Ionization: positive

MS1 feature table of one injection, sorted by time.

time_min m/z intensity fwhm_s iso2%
3.04 449.988 6.5e1 5 -
3.04 928.014 5.8e1 4 -
3.04 315.929 5.7e1 4 -
3.04 145.050 5.3e1 8 -
3.04 623.879 5.2e1 6 66
3.04 236.946 4.6e1 7 -
3.05 392.145 5.2e1 3 -
3.06 640.049 8.1e1 3 -
3.07 800.137 1.2e2 3 -
3.07 820.106 8.8e1 3 -
3.08 705.221 1.5e2 2 -
3.08 347.133 1.5e2 3 -
3.08 383.065 1.3e2 4 -
3.08 191.033 8.5e1 5 -
3.08 140.997 8.4e1 6 -
3.08 334.036 7.5e1 2 -
3.08 174.990 6.6e1 3 -
3.08 117.092 4.8e1 3 -
3.09 493.976 8.3e1 4 -
3.09 192.035 4.1e1 3 -
3.09 378.205 4.0e1 3 -
3.10 681.202 8.6e1 2 -
3.10 357.048 1.2e2 3 -
3.10 179.026 9.8e1 3 -
3.10 121.066 8.6e1 3 -
3.10 359.050 5.0e1 3 -
3.11 401.253 1.3e2 3 -
3.11 139.990 8.7e1 11 -
3.11 643.124 8.1e1 2 -
3.11 764.053 5.8e1 3 -
3.12 425.050 1.1e2 4 -
3.12 389.006 9.9e1 4 -
3.12 154.027 6.9e1 4 -
3.12 339.991 6.6e1 3 -
3.12 111.019 5.2e1 7 -
3.12 251.981 4.4e1 3 -
3.13 629.072 7.4e1 3 -
3.13 382.026 4.8e1 3 -
3.14 190.079 6.8e1 3 -
3.15 146.063 1.6e2 6 -
3.15 209.094 9.5e1 4 -
3.15 192.068 7.8e1 3 -
3.15 237.088 8.7e1 4 -
3.15 154.969 8.0e1 13 -
3.15 221.094 7.8e1 4 -
3.15 758.230 5.1e1 3 -
3.17 158.083 5.2e1 4 -
3.18 184.987 1.6e2 12 -
3.18 101.967 8.4e1 12 -
3.18 114.960 5.0e1 12 -
3.19 307.172 2.1e2 4 -
3.20 365.119 1.6e2 4 -
3.20 280.028 1.4e2 2 -
3.21 381.096 1.2e2 3 -
3.21 111.020 6.6e1 4 -
3.21 147.939 6.4e1 11 -
3.21 137.966 6.2e1 12 -
3.21 182.965 5.6e1 7 -
3.21 378.048 4.8e1 3 -
3.22 145.956 1.1e2 12 -
3.22 140.994 1.1e2 12 -
3.22 125.967 5.8e1 13 -
3.23 140.952 5.7e1 9 -
3.24 117.961 1.6e2 13 -
3.24 158.963 1.4e2 14 -
3.24 140.956 7.2e1 5 -
3.24 149.935 4.8e1 28 -
3.24 101.010 4.8e1 12 -
3.25 100.012 6.5e1 45 -
3.26 554.037 1.8e2 2 -
3.26 379.989 1.4e2 7 -
3.26 218.122 1.3e2 8 -
3.26 1594.207 1.3e2 3 60
3.26 436.149 1.0e2 6 -
3.26 376.992 9.0e1 8 -
3.26 1593.199 8.0e1 4 -
3.26 468.073 7.6e1 3 -
3.26 589.048 7.4e1 2 -
3.26 387.990 6.3e1 3 -
3.26 532.071 4.9e1 7 -
3.27 803.147 2.1e2 3 -
3.27 1040.157 1.7e2 3 -
3.27 1480.350 1.3e2 3 -
3.27 1042.159 1.2e2 3 -
3.27 1458.329 1.2e2 3 -
3.27 1036.167 1.0e2 5 -
3.27 800.140 1.0e2 4 -
3.27 1035.171 9.6e1 4 -
3.27 1534.275 9.3e1 4 -
3.27 802.143 9.1e1 5 -
3.27 381.996 7.0e1 4 -
3.27 1038.163 7.0e1 3 -
3.27 961.204 6.9e1 5 -
3.27 749.170 6.6e1 4 -
3.27 968.201 5.6e1 4 -
3.27 1460.296 5.1e1 3 -
3.28 136.112 1.8e2 4 -
3.28 255.112 1.7e2 4 -
3.28 559.133 1.4e2 6 -
3.28 827.325 1.3e2 3 -
